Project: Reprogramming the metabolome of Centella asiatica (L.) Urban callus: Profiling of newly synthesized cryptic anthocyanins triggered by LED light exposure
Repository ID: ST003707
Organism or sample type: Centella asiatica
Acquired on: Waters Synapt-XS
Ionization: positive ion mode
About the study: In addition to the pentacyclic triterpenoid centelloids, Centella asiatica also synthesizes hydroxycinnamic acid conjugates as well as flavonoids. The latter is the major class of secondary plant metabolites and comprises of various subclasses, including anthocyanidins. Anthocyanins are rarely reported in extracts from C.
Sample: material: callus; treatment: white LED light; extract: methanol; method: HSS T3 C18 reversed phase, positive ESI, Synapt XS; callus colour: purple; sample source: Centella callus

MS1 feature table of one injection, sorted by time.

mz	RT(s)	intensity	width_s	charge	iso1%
761.521	941	2.6e2	3	-	-
810.512	941	2.4e2	3	1	37
765.470	941	5.1e2	2	-	-
319.248	941	4.1e2	4	-	-
383.229	941	3.8e2	2	-	-
267.290	941	2.9e2	3	-	-
301.094	941	2.4e2	1	-	-
760.530	942	5.3e2	2	1	53
804.549	942	4.4e2	3	-	-
733.518	942	3.8e2	3	-	-
760.509	942	4.9e2	3	1	50
721.447	942	4.8e2	3	1	41
716.494	942	6.3e2	1	1	37
677.419	942	4.6e2	2	1	41
672.463	942	4.0e2	2	1	67
355.312	942	2.4e2	11	-	-
722.468	942	2.2e2	3	1	28
672.499	943	2.2e2	2	-	-
584.412	943	2.1e2	2	1	41
575.547	943	6.9e2	15	-	-
628.436	943	3.5e2	3	1	37
545.334	943	3.0e2	2	-	-
501.299	943	3.0e2	3	-	-
633.387	943	4.7e2	3	1	51
589.359	943	3.9e2	2	-	-
158.165	943	2.7e2	1	-	-
190.065	944	4.8e2	2	-	-
223.115	944	2.9e2	2	-	-
733.539	944	3.4e2	2	-	-
600.562	944	2.8e2	4	-	-
728.581	944	2.5e2	4	-	-
229.160	944	2.8e2	3	-	-
207.144	945	4.8e2	1	-	-
709.532	945	3.6e2	15	-	-
281.266	945	2.4e2	3	-	-
712.559	946	2.2e2	6	-	-
170.110	946	3.5e2	25	-	-
273.206	946	2.9e2	3	-	-
733.524	946	2.7e2	5	-	-
217.122	946	2.4e2	2	-	-
295.254	946	2.3e2	3	-	-
280.118	946	5.7e2	2	-	-
711.548	946	4.7e2	8	-	-
599.550	947	6.9e2	6	-	-
577.563	947	4.5e2	4	1	40
242.241	947	3.7e2	3	-	-
734.546	947	2.6e2	2	-	-
601.563	947	2.2e2	5	-	-
711.540	947	3.9e2	3	-	-
265.269	947	2.6e2	2	-	-
231.142	947	2.9e2	6	-	-
265.274	947	2.8e2	3	-	-
728.589	947	2.4e2	3	-	-
298.269	947	2.3e2	5	-	-
284.289	948	2.6e2	2	-	-
496.382	948	2.2e2	5	-	-
709.564	948	2.3e2	1	-	-
704.585	948	2.2e2	5	-	-
355.319	948	2.6e2	10	-	-
269.280	949	7.3e2	1	-	-
712.562	949	2.6e2	3	1	45
728.574	949	3.2e2	4	-	-
295.247	949	2.6e2	6	-	-
231.156	949	2.3e2	2	-	-
244.139	950	2.4e2	4	-	-
359.263	950	3.1e2	2	-	-
167.107	950	2.3e2	4	-	-
712.541	950	2.6e2	2	-	-
427.422	951	2.9e2	5	-	-
576.547	951	5.6e2	3	-	-
600.551	951	4.8e2	14	-	-
209.123	951	2.9e2	3	-	-
295.251	951	2.2e2	4	-	-
280.119	951	6.6e2	15	-	-
577.561	951	5.0e2	10	1	42
337.302	951	3.2e2	3	-	-
207.141	951	4.9e2	6	-	-
422.259	951	2.3e2	1	-	-
597.536	951	2.3e2	12	-	-
603.580	952	2.3e2	7	1	46
279.259	952	2.1e2	1	-	-
231.146	952	2.5e2	2	-	-
267.208	953	5.4e2	2	-	-
299.281	953	6.6e2	3	-	-
281.269	953	5.6e2	18	-	-
522.401	953	3.4e2	3	-	-
600.562	954	5.2e2	4	-	-
231.143	954	3.1e2	3	-	-
230.163	954	2.5e2	2	-	-
712.553	954	2.3e2	7	1	43
576.552	954	6.0e2	10	-	-
268.293	955	2.7e2	5	-	-
601.563	955	2.3e2	6	-	-
520.418	955	2.7e2	2	-	-
305.291	955	4.0e2	2	-	-
728.576	955	3.5e2	7	-	-
295.248	955	2.2e2	2	-	-
476.396	956	3.7e2	2	-	-
188.143	956	3.4e2	2	-	-
338.305	956	2.8e2	2	-	-
